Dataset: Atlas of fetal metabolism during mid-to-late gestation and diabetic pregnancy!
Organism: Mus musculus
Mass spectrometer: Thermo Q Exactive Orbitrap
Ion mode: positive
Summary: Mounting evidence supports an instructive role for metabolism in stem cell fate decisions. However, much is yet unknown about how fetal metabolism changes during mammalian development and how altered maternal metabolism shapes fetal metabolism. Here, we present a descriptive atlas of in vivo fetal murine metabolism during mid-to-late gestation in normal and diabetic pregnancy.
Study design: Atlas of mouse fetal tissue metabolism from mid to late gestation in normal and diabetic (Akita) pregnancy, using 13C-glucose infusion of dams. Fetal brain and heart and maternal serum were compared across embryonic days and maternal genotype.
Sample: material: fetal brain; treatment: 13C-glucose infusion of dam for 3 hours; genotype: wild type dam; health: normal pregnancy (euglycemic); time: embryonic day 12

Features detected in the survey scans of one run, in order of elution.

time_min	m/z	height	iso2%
11.65	561.9422	1.1e4	-
11.65	617.9455	9.3e3	-
11.65	118.0515	8.9e3	-
11.65	116.1069	6.3e3	-
11.65	185.1168	6.0e3	-
11.65	171.1199	5.8e3	-
11.65	274.2729	5.2e3	-
11.65	133.0604	5.2e3	-
11.65	271.2258	4.7e3	-
11.65	175.1073	4.5e3	-
11.71	372.2147	7.7e4	-
11.71	183.1098	3.9e4	-
11.71	581.0024	2.8e4	-
11.71	243.1569	2.4e4	-
11.71	545.9621	1.9e4	-
11.71	205.0921	1.6e4	-
11.71	254.1603	9.8e3	-
11.71	529.0126	9.2e3	-
11.71	567.9451	7.9e3	-
11.71	213.0643	6.7e3	-
11.71	583.9243	6.4e3	-
11.71	150.0667	6.3e3	-
11.71	214.1793	5.3e3	-
11.76	161.1514	1.8e4	-
11.76	162.1252	1.8e4	-
11.76	212.0492	1.5e4	-
11.76	218.9835	1.5e4	-
11.76	541.0223	1.0e4	-
11.76	104.0741	7.7e3	-
11.76	205.1178	7.0e3	-
11.76	290.0334	6.6e3	-
11.76	306.1801	5.8e3	-
11.76	211.1688	4.9e3	-
11.82	203.9552	1.4e4	-
11.82	188.1387	1.4e4	-
11.82	810.1347	8.8e3	-
11.82	665.9233	7.7e3	-
11.82	177.0542	6.2e3	-
11.82	152.0558	5.4e3	-
11.88	207.1334	3.5e4	-
11.88	162.9286	1.6e4	-
11.88	222.9202	7.9e3	-
11.88	239.9314	7.8e3	-
11.88	184.9196	5.6e3	-
11.88	202.1433	5.5e3	-
11.88	167.1467	5.3e3	-
11.94	261.1200	3.9e4	-
11.94	164.9296	3.1e4	-
11.94	144.9270	2.3e4	-
11.94	160.1076	2.1e4	-
11.94	256.0581	1.8e4	-
11.94	223.9536	1.4e4	-
11.94	161.1835	1.0e4	-
11.94	277.0938	9.5e3	-
11.94	274.1751	9.1e3	-
11.94	219.9825	8.3e3	-
11.94	260.0097	7.0e3	-
12.00	325.1593	1.1e5	-
12.00	220.9244	2.0e4	-
12.00	487.2114	1.2e4	-
12.00	242.9985	1.2e4	-
12.00	186.9114	5.4e3	-
12.00	215.0758	4.6e3	-
12.05	128.9533	5.0e4	-
12.05	209.0684	2.8e4	-
12.05	122.0062	2.7e4	-
12.05	347.1411	2.3e4	-
12.05	120.9721	2.1e4	-
12.05	186.9435	1.9e4	-
12.05	168.9456	1.7e4	-
12.05	217.9493	1.5e4	-
12.05	274.0560	9.6e3	-
12.05	396.9145	9.5e3	-
12.05	198.9428	7.5e3	-
12.05	346.9807	7.4e3	-
12.05	136.9494	6.3e3	-
12.05	226.9357	5.4e3	-
12.05	177.1482	5.1e3	-
12.05	104.0671	5.0e3	-
12.12	193.0943	4.8e4	-
12.12	203.1498	3.0e4	-
12.12	275.0900	1.5e4	-
12.12	163.0323	1.4e4	-
12.12	198.0005	9.4e3	-
12.12	158.9216	9.0e3	-
12.12	202.0680	7.0e3	-
12.12	375.9363	7.0e3	-
12.12	250.9934	6.7e3	-
12.17	137.9835	2.3e4	-
12.17	405.1980	1.1e4	-
12.17	297.9595	1.1e4	-
12.17	291.0674	9.2e3	-
12.17	391.9592	8.4e3	-
12.23	123.0402	1.2e5	-
12.23	250.0500	1.1e5	-
12.23	236.0723	2.5e4	-
12.23	399.1429	2.5e4	-
12.23	249.0663	2.4e4	-
12.23	332.0523	1.1e4	-
12.23	118.1201	9.7e3	-
